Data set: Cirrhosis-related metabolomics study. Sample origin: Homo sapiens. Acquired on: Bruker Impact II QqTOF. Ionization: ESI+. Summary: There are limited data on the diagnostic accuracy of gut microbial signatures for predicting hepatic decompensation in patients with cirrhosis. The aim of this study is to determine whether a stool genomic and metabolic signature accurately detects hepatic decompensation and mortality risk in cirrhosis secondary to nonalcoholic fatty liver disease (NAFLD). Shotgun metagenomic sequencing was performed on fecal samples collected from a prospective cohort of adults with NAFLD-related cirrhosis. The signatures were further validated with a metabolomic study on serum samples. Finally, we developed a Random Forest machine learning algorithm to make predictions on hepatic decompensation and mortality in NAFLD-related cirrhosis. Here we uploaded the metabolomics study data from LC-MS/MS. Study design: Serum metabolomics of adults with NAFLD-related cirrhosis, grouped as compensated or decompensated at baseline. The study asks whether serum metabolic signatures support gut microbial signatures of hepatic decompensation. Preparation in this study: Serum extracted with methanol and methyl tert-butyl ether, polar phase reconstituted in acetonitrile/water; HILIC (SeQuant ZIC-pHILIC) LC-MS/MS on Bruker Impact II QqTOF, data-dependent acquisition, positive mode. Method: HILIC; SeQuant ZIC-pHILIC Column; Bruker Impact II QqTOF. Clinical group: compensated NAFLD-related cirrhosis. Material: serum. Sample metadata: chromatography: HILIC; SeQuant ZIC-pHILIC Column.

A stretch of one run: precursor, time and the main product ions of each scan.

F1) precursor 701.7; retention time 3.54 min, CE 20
# mass	RelativeIntensity
87.1	18.4
89.1	100.0
103.1	60.1
133.1	74.2
145.1	21.2
147.1	44.1
177.1	27.2
191.1	36.7
238.1	23.6
333.2	77.4
341.3	19.2

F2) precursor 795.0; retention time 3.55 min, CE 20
# mass	RelativeIntensity
87.0	15.2
89.1	68.0
101.1	19.7
103.1	37.0
115.1	10.2
133.1	40.1
145.1	11.8
147.1	19.6
159.1	13.0
177.1	20.1
191.1	20.9
205.2	11.5
333.2	100.0
334.2	39.7
795.2	12.0

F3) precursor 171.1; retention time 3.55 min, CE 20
# mass	RelativeIntensity
67.1	42.0
79.1	61.0
86.1	62.3
93.1	80.5
107.1	100.0
125.1	53.3
135.1	57.8
153.1	72.9

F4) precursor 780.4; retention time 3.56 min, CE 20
# mass	RelativeIntensity
87.1	19.0
89.1	100.0
101.1	28.1
101.1	18.5
103.1	59.5
115.1	20.4
133.1	75.8
147.1	43.6
159.1	18.8
161.1	20.3
177.1	29.3
191.1	34.5
333.2	96.4
334.2	21.1

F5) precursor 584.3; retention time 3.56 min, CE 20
# mass	RelativeIntensity
100.1	6.7
238.1	9.8
295.1	8.8
296.1	7.4
297.1	22.9
298.1	6.9
333.2	7.8
341.3	4.5
581.2	8.6
582.3	44.1
584.3	100.0

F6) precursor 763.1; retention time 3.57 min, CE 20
# mass	RelativeIntensity
85.1	9.5
87.1	13.2
89.1	55.1
103.1	34.9
115.1	10.7
133.1	45.6
145.1	12.4
147.1	21.9
161.1	10.7
177.1	18.5
191.1	15.9
205.1	12.6
333.2	100.0
334.2	10.8
763.5	11.1

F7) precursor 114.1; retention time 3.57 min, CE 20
# mass	RelativeIntensity
70.1	98.3
114.1	100.0

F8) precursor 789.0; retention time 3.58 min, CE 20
# mass	RelativeIntensity
87.0	8.3
87.1	9.3
89.1	32.2
101.1	9.4
101.1	7.3
103.1	23.0
115.1	8.3
129.1	6.6
133.1	34.2
145.1	6.3
147.1	12.3
177.1	11.6
191.1	11.9
333.2	100.0
334.2	18.0

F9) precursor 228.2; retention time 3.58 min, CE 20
# mass	RelativeIntensity
95.1	100.0

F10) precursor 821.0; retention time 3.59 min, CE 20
# mass	RelativeIntensity
87.1	27.9
89.1	100.0
101.1	30.6
103.1	49.6
133.1	83.9
147.1	56.2
177.1	23.1
191.1	46.1
333.1	64.5

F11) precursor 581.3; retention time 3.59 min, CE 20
# mass	RelativeIntensity
100.1	8.7
238.1	10.2
253.1	10.7
295.1	53.7
296.1	7.2
297.1	30.5
298.1	7.7
333.2	9.5
522.2	6.5
537.3	10.8
581.2	100.0

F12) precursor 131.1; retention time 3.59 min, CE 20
# mass	RelativeIntensity
86.1	100.0
89.1	38.6

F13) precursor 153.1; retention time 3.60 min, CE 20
# mass	RelativeIntensity
70.1	36.6
82.1	35.4
93.1	33.7
100.1	44.1
109.1	100.0
128.1	74.8

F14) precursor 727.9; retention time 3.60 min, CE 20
# mass	RelativeIntensity
87.0	20.5
87.1	18.7
89.1	100.0
103.1	41.5
131.1	13.2
133.1	48.1
145.1	18.0
147.1	36.5
177.1	26.8
191.1	26.0
238.1	14.0
315.1	16.0
333.2	72.7
334.2	18.9

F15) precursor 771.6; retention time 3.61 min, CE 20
# mass	RelativeIntensity
89.1	51.4
101.1	13.1
101.1	9.2
103.1	27.8
133.1	45.2
147.1	24.1
159.1	11.8
177.1	14.8
191.1	15.5
205.1	13.9
235.2	9.2
333.2	100.0
334.2	38.8
583.3	13.0

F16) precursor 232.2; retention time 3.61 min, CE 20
# mass	RelativeIntensity
85.0	78.4
214.1	100.0

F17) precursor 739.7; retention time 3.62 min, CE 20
# mass	RelativeIntensity
87.0	7.3
87.1	11.8
89.1	51.2
101.1	10.4
103.1	20.1
129.1	8.9
133.1	35.7
147.1	21.0
177.1	13.8
191.1	16.9
235.2	7.0
238.1	7.6
333.2	100.0
334.2	14.3

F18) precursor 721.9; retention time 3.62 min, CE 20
# mass	RelativeIntensity
87.0	18.5
87.1	13.8
89.1	100.0
101.1	15.9
101.1	19.2
103.1	54.6
133.1	55.3
145.1	16.8
147.1	48.1
177.1	22.1
191.1	26.9
205.1	19.1
238.1	20.4
249.2	13.6
315.1	17.1
333.2	66.8
334.2	14.4

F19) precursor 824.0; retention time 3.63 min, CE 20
# mass	RelativeIntensity
87.1	31.0
89.1	100.0
101.1	22.1
103.1	57.3
115.1	20.2
133.1	73.0
147.1	57.7
191.1	33.5
333.1	46.4
417.2	23.6
549.5	19.7
583.3	24.6
821.6	29.6

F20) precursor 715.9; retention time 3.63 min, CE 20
# mass	RelativeIntensity
89.1	100.0
101.1	14.6
103.1	38.1
117.1	13.6
129.1	15.1
133.1	56.2
147.1	30.7
159.1	14.4
177.1	23.5
191.1	19.0
333.1	27.5

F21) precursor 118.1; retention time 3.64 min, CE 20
# mass	RelativeIntensity
72.1	100.0

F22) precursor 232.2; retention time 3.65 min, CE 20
# mass	RelativeIntensity
69.1	25.7
93.1	22.6
135.1	30.7
153.1	28.1
177.1	22.1
196.1	37.7
199.1	50.9
214.2	100.0
215.2	21.2
217.1	23.0

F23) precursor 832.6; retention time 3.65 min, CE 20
# mass	RelativeIntensity
89.1	100.0
101.1	28.6
103.1	80.2
129.1	31.8
133.1	80.6
147.1	44.4
177.1	34.8
238.1	53.7
333.1	58.3
575.5	23.7
832.6	24.5

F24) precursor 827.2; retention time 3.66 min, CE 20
# mass	RelativeIntensity
87.1	22.0
89.1	100.0
101.1	30.1
103.1	60.2
133.1	50.0
145.1	28.1
147.1	40.4
177.1	23.5
191.1	40.9
333.1	29.3

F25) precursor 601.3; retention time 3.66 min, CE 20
# mass	RelativeIntensity
287.1	8.7
333.1	11.2
341.3	100.0
342.3	26.2
583.3	20.6

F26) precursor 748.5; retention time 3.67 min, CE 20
# mass	RelativeIntensity
87.0	17.0
87.1	16.2
89.1	100.0
101.1	21.6
103.1	57.0
115.1	21.7
117.1	15.4
131.1	19.1
133.1	67.1
145.1	18.0
147.1	31.0
159.1	17.3
177.1	33.0
191.1	25.7
205.2	16.7
235.2	14.6
315.1	27.2
333.2	33.0
748.5	20.6

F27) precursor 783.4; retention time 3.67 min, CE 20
# mass	RelativeIntensity
73.1	14.1
87.0	15.6
87.1	23.4
89.1	100.0
101.1	14.9
101.1	23.7
103.1	57.8
117.1	17.2
131.1	14.1
133.1	74.6
147.1	45.2
159.1	22.5
177.1	21.1
191.1	27.8
205.1	14.2
333.2	32.2

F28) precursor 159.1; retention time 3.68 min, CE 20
# mass	RelativeIntensity
100.1	100.0

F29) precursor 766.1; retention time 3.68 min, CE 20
# mass	RelativeIntensity
87.1	8.2
89.1	34.6
101.1	8.1
101.1	8.1
103.1	22.6
115.1	6.5
117.1	5.4
133.1	32.0
145.1	6.9
147.1	18.3
161.1	7.0
177.1	9.4
191.1	14.2
205.2	6.2
333.2	100.0
334.2	18.1

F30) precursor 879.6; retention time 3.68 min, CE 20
# mass	RelativeIntensity
87.1	18.0
89.1	47.6
103.1	16.9
133.1	26.7
147.1	22.4
333.2	16.3
599.5	32.2
600.5	18.5
601.5	30.8
603.5	100.0
604.5	39.8
605.6	16.9
863.6	19.9
